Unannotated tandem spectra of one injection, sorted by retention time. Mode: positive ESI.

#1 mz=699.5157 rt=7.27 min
699.521/100; 697.455/11; 663.475/12; 655.497/16; 645.473/13; 523.426/17; 504.326/18; 503.307/25; 461.772/13; 445.290/11; 402.213/10; 395.368/12; 343.148/12; 337.108/16; 329.302/19; 285.277/46; 283.264/32; 279.826/9; 267.181/9; 265.165/30; 249.167/14; 239.143/10; 237.115/10; 221.139/21; 205.142/11; 197.229/14; 183.125/9; 177.113/50; 163.074/23; 159.111/10; 144.118/11; 134.088/10; 133.083/43; 125.131/11; 117.089/14; 106.032/19

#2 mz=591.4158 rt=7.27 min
589.412/9; 588.396/6; 577.323/6; 575.412/6; 500.196/6; 430.374/18; 429.372/22; 427.357/10; 413.361/10; 412.364/45; 411.361/100; 394.361/9; 393.350/7; 375.294/6; 337.114/8; 336.238/5; 331.244/5; 309.214/6; 293.141/6; 265.135/8; 253.204/6; 243.085/7; 216.096/6; 177.088/6; 161.132/6; 157.100/16; 142.075/6; 136.047/6; 131.087/6; 126.096/6; 125.093/6; 122.103/5; 122.063/6; 109.067/5; 107.048/11; 93.069/7

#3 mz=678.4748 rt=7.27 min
678.484/100; 675.532/3; 674.531/5; 658.506/2; 657.501/2; 366.137/5; 365.135/24; 339.107/1; 338.107/3; 337.103/12; 178.118/1

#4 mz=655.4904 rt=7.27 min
655.499/100; 619.437/7; 612.472/5; 611.475/8; 526.432/8; 523.415/8; 460.282/16; 459.276/16; 415.243/6; 397.246/5; 373.327/12; 371.230/6; 353.216/14; 338.104/10; 337.099/10; 335.156/6; 330.307/13; 329.304/23; 309.190/16; 287.279/6; 286.280/9; 285.278/40; 265.167/12; 241.251/7; 239.149/9; 223.150/7; 221.136/36; 198.231/5; 197.224/9; 177.110/49; 158.804/5; 146.108/6; 141.163/5; 133.085/57; 131.071/7; 111.114/8

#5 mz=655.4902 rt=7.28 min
655.495/100; 646.906/11; 611.475/10; 523.412/11; 471.357/8; 459.277/26; 407.353/7; 385.218/7; 354.271/7; 353.216/14; 347.227/7; 337.106/16; 329.304/21; 309.193/27; 285.277/33; 283.259/10; 269.256/8; 265.160/19; 241.248/10; 235.151/7; 223.155/11; 221.138/26; 219.124/11; 209.159/8; 206.114/7; 197.225/11; 177.111/38; 175.112/10; 165.137/10; 161.117/7; 159.115/8; 149.062/7; 133.087/43; 127.084/7; 117.091/12; 105.072/7

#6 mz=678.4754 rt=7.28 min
678.485/100; 676.531/3; 675.534/4; 675.435/3; 675.417/3; 674.524/4; 477.334/2; 380.163/2; 366.136/8; 365.134/57; 338.108/5; 337.104/16; 316.147/2; 283.264/2; 277.219/2; 245.140/2; 189.046/2; 185.133/2; 126.100/2

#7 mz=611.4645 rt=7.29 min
611.473/100; 595.444/7; 567.440/7; 524.415/8; 523.415/10; 479.406/7; 439.203/8; 431.395/8; 416.257/11; 415.252/24; 411.354/8; 397.254/8; 371.225/13; 353.210/10; 337.099/14; 330.305/9; 329.302/31; 327.195/11; 317.148/8; 309.188/18; 286.281/14; 285.278/41; 265.164/28; 263.149/7; 241.250/19; 222.140/9; 221.138/19; 197.225/8; 177.111/59; 161.115/10; 141.163/8; 134.089/10; 133.087/47; 131.068/14; 127.147/7; 117.091/9

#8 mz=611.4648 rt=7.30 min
611.472/100; 567.445/12; 431.388/7; 417.250/7; 416.258/12; 415.255/30; 406.254/7; 402.220/12; 397.239/9; 373.332/9; 371.223/9; 330.307/10; 329.305/38; 325.753/7; 309.191/16; 307.256/7; 286.280/10; 285.811/7; 285.278/34; 283.174/12; 265.163/28; 250.192/8; 241.252/9; 224.140/7; 222.137/10; 221.138/32; 213.166/7; 201.160/7; 197.226/16; 177.112/51; 134.090/8; 133.085/41; 131.073/15; 127.150/10; 126.105/7; 99.117/8

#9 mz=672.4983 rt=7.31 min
670.432/31; 657.503/25; 656.505/39; 655.501/100; 652.369/19; 635.308/21; 617.430/24; 611.475/25; 523.349/22; 485.328/19; 483.320/22; 418.280/19; 402.245/22; 399.260/20; 399.244/23; 376.224/19; 366.138/21; 365.130/27; 359.236/19; 355.234/21; 339.205/21; 337.098/23; 326.194/22; 311.210/20; 309.178/37; 285.285/31; 281.252/19; 265.166/19; 222.135/20; 177.109/31; 163.075/24; 161.016/18; 159.120/27; 149.055/52; 125.099/19; 105.033/21

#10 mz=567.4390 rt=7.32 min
567.445/100; 564.352/8; 523.423/12; 459.353/5; 435.756/6; 435.368/7; 372.228/9; 371.227/52; 353.220/7; 330.305/17; 329.302/25; 309.288/6; 285.278/47; 283.255/8; 265.248/5; 263.151/6; 241.257/8; 239.148/10; 227.177/5; 222.142/12; 221.139/22; 214.166/6; 199.144/5; 197.225/8; 178.117/12; 177.111/55; 173.102/5; 155.177/6; 141.165/15; 135.108/5; 134.094/5; 133.085/57; 127.078/7; 117.091/10; 113.133/6; 111.116/5

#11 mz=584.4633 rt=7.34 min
584.471/100; 582.400/7; 582.353/6; 581.360/8; 569.458/4; 568.447/26; 567.444/81; 531.407/7; 523.417/4; 436.373/4; 371.226/11; 339.293/5; 330.315/5; 329.305/17; 327.201/5; 313.269/6; 309.186/4; 287.177/4; 285.278/17; 283.261/4; 277.182/5; 267.152/4; 259.164/4; 221.136/9; 207.097/4; 197.224/7; 189.133/4; 177.111/6; 150.042/4; 149.132/4; 141.164/4; 133.087/24; 131.085/4; 119.087/8; 117.094/4; 107.048/4

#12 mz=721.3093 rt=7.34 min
721.319/100; 719.444/8; 718.540/3; 718.483/4; 718.375/3; 717.451/3; 709.375/2; 701.441/2; 611.354/2; 519.277/2; 464.245/2; 444.762/2; 440.352/2; 385.274/2; 378.201/6; 377.192/4; 365.134/14; 341.196/3; 338.205/3; 337.204/6; 303.103/2; 254.166/2; 221.135/2; 183.037/2; 179.095/4; 178.094/3; 177.090/8; 141.117/2; 123.117/2; 123.080/2; 123.043/5; 119.080/2; 109.099/3; 105.034/8; 104.099/2; 95.083/2

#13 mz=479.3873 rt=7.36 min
479.394/87; 462.243/6; 459.346/8; 445.328/12; 444.353/9; 441.324/8; 435.364/21; 431.343/6; 391.340/11; 331.304/7; 329.305/12; 311.270/8; 286.281/21; 285.277/39; 285.178/9; 284.176/19; 283.174/84; 265.159/13; 241.253/23; 239.150/10; 221.138/15; 203.133/7; 197.225/15; 195.120/9; 178.115/14; 177.112/44; 141.163/11; 134.090/10; 133.085/100; 132.079/7; 127.147/12; 125.132/9; 113.133/13; 111.116/17; 105.072/7; 89.060/6

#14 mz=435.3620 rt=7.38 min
435.367/65; 392.340/6; 391.338/11; 347.308/4; 286.276/6; 285.280/14; 259.167/4; 255.207/4; 247.164/9; 242.254/6; 241.253/4; 240.152/14; 239.148/100; 221.137/12; 219.135/4; 212.088/5; 197.225/21; 195.120/4; 177.112/32; 161.115/4; 155.175/6; 151.096/10; 145.100/4; 141.164/15; 135.099/6; 134.086/7; 133.085/55; 131.080/4; 129.071/4; 127.147/7; 125.133/11; 123.043/4; 113.134/4; 112.122/4; 111.117/10; 107.081/4

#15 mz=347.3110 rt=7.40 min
347.311/16; 333.158/6; 290.177/7; 286.282/7; 228.134/6; 224.155/7; 198.233/7; 197.225/10; 165.114/7; 163.076/6; 153.148/6; 152.098/12; 151.096/100; 139.148/7; 135.098/6; 134.086/13; 133.086/47; 112.124/6; 111.114/12; 108.073/7; 107.068/12; 89.058/7

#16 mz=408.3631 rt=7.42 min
408.369/6; 393.346/7; 393.169/5; 392.345/20; 391.340/100; 366.141/5; 325.263/8; 285.273/9; 251.049/8; 241.244/5; 239.091/5; 233.028/5; 227.090/5; 221.220/5; 221.152/5; 202.027/5; 197.123/5; 196.121/8; 195.122/25; 191.181/5; 189.771/6; 177.113/12; 175.146/6; 172.145/13; 163.145/5; 155.177/5; 151.093/5; 150.090/5; 141.162/8; 134.976/5; 133.085/14; 127.149/6; 121.101/5; 111.112/6; 107.072/6; 93.068/5

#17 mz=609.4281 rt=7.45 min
609.434/12; 591.425/8; 511.334/9; 447.388/11; 446.344/10; 435.333/8; 430.372/10; 429.372/36; 413.370/9; 412.363/38; 411.361/100; 394.357/10; 393.349/36; 383.368/20; 381.362/8; 309.282/16; 298.261/9; 295.234/11; 295.185/18; 292.842/9; 267.154/12; 254.201/8; 229.155/8; 225.162/10; 197.137/8; 177.111/9; 163.142/9; 161.132/8; 159.116/13; 155.147/8; 149.021/9; 147.114/8; 143.072/9; 137.133/10; 137.100/9; 109.103/16

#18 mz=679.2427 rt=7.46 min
676.475/6; 675.484/4; 647.830/3; 645.430/3; 642.489/3; 590.452/3; 571.396/4; 513.425/3; 472.359/5; 455.374/4; 430.719/4; 395.242/3; 367.131/5; 366.138/27; 365.135/100; 339.147/3; 338.103/20; 337.104/48; 327.290/3; 307.281/3; 302.839/3; 294.207/3; 261.171/4; 227.126/3; 227.057/4; 201.171/3; 193.166/3; 189.114/3; 183.099/3; 171.115/5; 121.066/4; 109.100/3; 107.085/3; 106.073/4; 105.032/3; 95.046/3

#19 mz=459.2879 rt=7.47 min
459.292/14; 457.351/67; 443.347/12; 442.334/15; 439.350/12; 425.387/12; 399.343/8; 398.303/8; 385.218/13; 330.167/20; 329.158/38; 311.244/9; 283.258/13; 274.102/8; 273.096/79; 261.261/8; 257.225/11; 257.097/8; 255.085/19; 218.035/24; 217.034/73; 200.027/21; 199.023/100; 192.183/8; 191.175/8; 185.130/8; 181.020/12; 153.019/13; 147.080/8; 125.100/8; 125.058/11; 125.022/19; 119.083/9; 111.114/8; 105.068/11; 91.056/8

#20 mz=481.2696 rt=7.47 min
481.275/100; 479.346/6; 466.392/9; 465.375/4; 464.389/4; 463.389/8; 461.373/7; 443.351/4; 396.785/4; 361.312/4; 351.217/4; 350.327/4; 331.201/4; 313.135/4; 286.046/4; 260.170/4; 248.252/5; 234.115/4; 233.149/3; 232.112/4; 223.064/3; 221.131/4; 211.148/3; 211.035/4; 205.153/3; 201.024/5; 199.017/3; 197.187/3; 195.149/5; 173.097/4; 146.091/4; 141.111/7; 138.094/4; 119.083/4; 109.063/4; 103.063/4

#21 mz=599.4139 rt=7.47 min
599.421/100; 597.459/19; 597.414/10; 597.373/13; 596.386/13; 591.909/12; 583.477/10; 582.378/13; 566.450/10; 557.373/12; 555.033/10; 475.866/10; 428.358/10; 427.358/26; 418.751/11; 395.368/9; 377.192/12; 371.323/9; 365.140/36; 350.193/9; 310.283/29; 309.277/67; 307.263/9; 290.150/9; 277.185/10; 261.107/14; 239.162/10; 200.166/10; 197.140/10; 167.102/9; 147.121/10; 141.111/19; 133.085/16; 125.127/10; 121.101/10; 112.086/10

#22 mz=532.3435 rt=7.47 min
520.050/9; 515.334/10; 506.790/8; 503.354/8; 498.868/8; 489.331/9; 472.273/7; 455.397/7; 453.397/26; 452.396/35; 436.372/19; 435.366/100; 405.229/6; 401.277/7; 363.235/7; 322.232/7; 321.244/7; 286.285/7; 285.284/6; 277.220/14; 274.129/7; 259.058/7; 257.139/7; 231.129/7; 221.093/8; 206.111/7; 197.000/7; 177.059/7; 161.135/8; 153.091/7; 142.122/7; 133.087/12; 131.067/9; 111.078/8; 107.085/6; 105.034/6

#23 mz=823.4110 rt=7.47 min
821.560/18; 821.447/6; 820.504/8; 819.571/13; 806.520/7; 785.751/8; 692.903/7; 678.363/8; 669.470/7; 509.353/6; 493.818/7; 483.369/9; 483.290/9; 482.277/19; 481.276/100; 471.340/9; 463.295/6; 417.247/6; 370.331/6; 365.137/71; 364.216/7; 343.138/6; 306.160/6; 294.224/8; 285.049/7; 279.225/6; 246.217/8; 244.100/7; 244.063/6; 215.177/6; 185.127/6; 139.077/6; 135.082/6; 115.114/6; 109.102/6; 105.030/6

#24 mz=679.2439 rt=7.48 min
677.509/4; 677.442/8; 675.481/4; 645.208/4; 607.305/4; 595.182/4; 571.320/4; 523.364/4; 498.380/4; 467.342/5; 459.353/4; 457.343/9; 367.139/8; 366.138/27; 365.135/100; 338.210/4; 338.106/18; 337.211/4; 337.104/56; 319.088/4; 303.186/4; 302.006/4; 289.131/4; 257.132/4; 227.124/6; 215.183/4; 207.134/4; 199.062/5; 197.148/4; 194.101/4; 192.142/4; 135.112/5; 117.074/4; 105.070/4; 105.034/5; 91.054/4

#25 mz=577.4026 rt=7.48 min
577.409/100; 575.385/4; 572.898/4; 572.382/5; 571.372/7; 569.896/9; 569.398/7; 568.895/19; 556.395/5; 554.125/4; 539.396/7; 520.206/4; 501.377/7; 494.300/4; 466.145/4; 437.176/4; 421.241/4; 411.129/4; 383.789/4; 365.140/5; 353.299/4; 337.105/13; 315.212/4; 313.285/6; 311.286/12; 310.281/11; 309.279/60; 298.314/4; 261.101/5; 226.093/4; 217.109/4; 199.124/5; 166.086/4; 133.084/11; 111.120/4

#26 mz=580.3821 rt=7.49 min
580.388/100; 578.413/55; 577.911/46; 577.409/93; 571.881/13; 571.368/18; 569.891/27; 569.391/19; 568.894/35; 562.350/12; 502.386/10; 501.375/17; 491.312/9; 458.220/10; 449.259/12; 420.233/10; 337.296/9; 317.205/9; 310.283/19; 309.278/93; 271.234/9; 253.172/9; 227.159/9; 221.143/9; 177.112/14; 149.064/11; 133.084/15; 121.099/16

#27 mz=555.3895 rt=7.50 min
555.397/100; 553.384/5; 553.351/2; 553.263/3; 552.446/3; 552.380/3; 550.363/3; 549.862/9; 549.362/12; 547.884/6; 547.381/14; 546.882/30; 538.401/5; 537.378/5; 525.278/3; 479.399/3; 450.275/3; 441.351/4; 395.198/3; 353.303/3; 313.268/4; 311.285/4; 310.283/13; 309.280/46; 307.263/3; 230.138/3; 221.155/4; 211.132/3; 193.126/3; 191.110/3; 178.116/3; 133.086/5

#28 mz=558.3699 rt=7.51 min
558.377/64; 556.397/25; 556.256/6; 555.900/66; 555.398/49; 555.248/7; 550.377/8; 549.863/31; 549.358/17; 547.886/15; 547.461/6; 547.386/32; 546.886/21; 539.416/8; 525.376/6; 479.394/29; 437.217/6; 339.718/6; 311.278/6; 310.281/46; 309.277/100; 261.144/8; 257.164/7; 239.171/6; 174.095/6; 149.130/8; 145.096/6; 133.087/12; 111.044/6; 109.100/13

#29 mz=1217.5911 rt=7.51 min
1217.606/100; 1215.594/4; 1214.670/5; 1213.639/13; 1212.666/4; 999.479/6; 983.798/4; 945.452/6; 841.420/4; 801.382/4; 800.386/4; 799.397/4; 745.335/5; 697.494/6; 695.361/6; 641.317/6; 603.315/5; 533.370/4; 506.257/4; 466.278/4; 430.307/4; 428.284/4; 415.389/4; 401.211/7; 378.207/6; 377.194/5; 345.137/4; 333.234/4; 317.155/4; 236.167/4; 201.111/7; 178.089/4; 177.090/8; 122.078/4; 98.112/4; 85.106/4

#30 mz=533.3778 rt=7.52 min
533.383/100; 531.365/12; 528.348/8; 527.854/19; 527.345/21; 526.915/4; 526.381/7; 525.876/11; 525.373/21; 524.870/35; 524.816/4; 517.411/5; 514.336/3; 479.375/4; 457.337/6; 452.400/4; 441.355/5; 426.151/4; 395.222/5; 321.236/4; 315.211/4; 313.268/4; 310.281/22; 309.277/85; 259.244/3; 177.110/5; 168.114/4; 155.095/4; 137.100/4; 135.115/5; 133.084/8; 126.096/4; 109.100/4

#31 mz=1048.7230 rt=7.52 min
1048.731/86; 1044.124/5; 939.479/5; 821.971/5; 813.579/5; 771.620/5; 610.288/5; 603.311/5; 573.331/5; 495.733/5; 483.354/6; 465.887/5; 427.153/5; 353.306/9; 327.215/5; 311.284/6; 310.282/21; 309.277/100; 279.188/5; 258.943/5; 249.101/5; 245.135/5; 231.114/5; 215.098/5; 193.157/5; 193.099/5; 192.144/5; 181.096/7; 179.080/5; 161.137/5; 161.094/5; 137.135/5; 133.084/8; 117.093/5; 105.066/5; 99.073/5

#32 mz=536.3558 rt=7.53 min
534.389/15; 533.885/55; 533.378/42; 528.348/5; 527.850/17; 527.349/21; 526.017/5; 525.869/12; 525.370/31; 524.868/21; 457.353/6; 439.357/5; 397.252/5; 396.729/5; 395.226/5; 311.281/15; 310.281/38; 309.276/100; 250.116/5; 247.239/9; 195.155/5; 177.110/5; 161.132/5; 142.089/6; 133.102/6; 133.083/7; 125.100/7; 121.101/6; 107.087/5

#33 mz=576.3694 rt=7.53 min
574.374/15; 573.409/23; 558.467/11; 539.397/9; 537.307/10; 501.364/12; 498.425/24; 497.422/26; 496.419/78; 481.394/12; 480.401/17; 479.392/100; 458.808/9; 397.352/12; 389.343/10; 382.734/9; 375.360/11; 365.140/16; 337.101/28; 315.283/9; 301.170/11; 295.228/16; 285.167/14; 284.160/14; 283.161/15; 278.229/13; 273.185/9; 265.141/23; 264.239/10; 243.160/12; 206.094/10; 171.102/10; 161.132/10; 148.039/9; 132.056/12; 125.095/10

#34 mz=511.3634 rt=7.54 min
511.370/52; 509.400/5; 509.350/11; 506.331/7; 505.840/22; 505.337/20; 503.856/15; 503.353/32; 502.860/41; 491.351/4; 479.385/4; 415.287/6; 413.273/4; 350.179/4; 342.244/5; 311.283/7; 310.282/23; 309.278/100; 295.689/4; 265.256/4; 201.163/5; 179.101/5; 145.098/6; 135.101/4; 133.084/6; 123.115/4; 121.101/6; 117.089/4; 109.100/4; 95.083/4

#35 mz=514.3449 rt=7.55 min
514.352/67; 512.746/5; 512.372/16; 511.870/27; 511.369/43; 507.667/5; 507.286/5; 506.341/15; 505.836/11; 505.333/29; 504.362/5; 503.863/16; 503.359/30; 502.858/17; 499.423/5; 499.224/7; 482.350/6; 481.358/10; 393.209/6; 377.191/5; 320.681/5; 310.285/20; 309.278/100; 265.250/7; 245.142/7; 227.131/6; 200.146/5; 183.103/5; 178.093/6; 177.090/6; 133.085/14; 121.098/6

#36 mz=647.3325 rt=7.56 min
647.340/100; 645.450/4; 643.427/5; 609.424/4; 608.472/4; 605.876/3; 567.387/3; 528.394/9; 527.395/13; 527.258/3; 480.287/3; 471.738/3; 460.253/3; 439.368/5; 396.326/3; 366.140/4; 365.136/4; 357.182/3; 337.104/16; 311.225/3; 298.177/3; 293.202/3; 283.122/3; 239.089/8; 237.075/5; 225.138/3; 209.109/3; 197.231/3; 193.127/5; 167.820/3; 160.986/3; 159.110/3; 144.940/3; 142.940/3; 104.060/3; 95.087/3

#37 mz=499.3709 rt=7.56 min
499.377/100; 497.353/25; 482.387/16; 482.353/13; 481.362/10; 479.377/10; 467.337/14; 462.365/11; 440.363/11; 439.355/40; 381.316/13; 379.338/10; 311.259/10; 309.276/24; 263.248/10; 251.192/10; 250.186/16; 249.185/15; 246.151/10; 219.141/9; 209.139/9; 203.182/10; 191.179/29; 189.161/47; 183.139/9; 181.143/10; 177.089/16; 163.153/10; 155.014/9; 149.131/10; 135.115/10; 133.101/13; 111.086/10; 109.101/16; 107.081/10; 95.091/9

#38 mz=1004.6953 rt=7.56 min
1004.708/100; 1000.662/8; 1000.576/8; 973.623/8; 873.391/8; 803.427/8; 664.393/12; 604.399/8; 505.341/9; 495.206/8; 477.337/8; 453.234/8; 413.216/8; 392.236/8; 326.205/8; 310.280/14; 309.278/82; 291.272/11; 271.145/8; 229.099/9; 217.185/9; 211.136/8; 206.108/9; 165.070/9; 161.132/8; 152.060/8; 147.109/8; 138.005/8; 136.078/10; 133.084/8; 121.103/8; 113.097/9; 109.099/8; 95.081/9; 90.066/8; 87.045/10

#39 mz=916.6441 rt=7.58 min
916.655/100; 900.634/4; 899.627/8; 789.990/4; 677.973/5; 565.955/5; 485.302/2; 311.286/3; 310.282/15; 309.278/69

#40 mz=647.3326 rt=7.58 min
647.338/100; 632.475/6; 626.524/5; 567.441/7; 567.394/5; 563.373/5; 543.388/11; 529.401/6; 528.397/10; 527.392/20; 524.318/5; 523.350/7; 502.301/5; 415.248/5; 401.292/5; 371.225/6; 365.140/10; 347.172/5; 340.220/5; 338.102/8; 337.104/34; 325.283/5; 267.136/5; 265.095/12; 250.217/7; 243.126/5; 239.083/10; 147.121/5; 144.080/5; 142.941/5; 142.061/5; 129.071/8; 123.115/6; 123.080/5; 109.123/6; 102.090/5

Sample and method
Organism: Homo sapiens
MS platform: maXis
Material: skin swab
Title: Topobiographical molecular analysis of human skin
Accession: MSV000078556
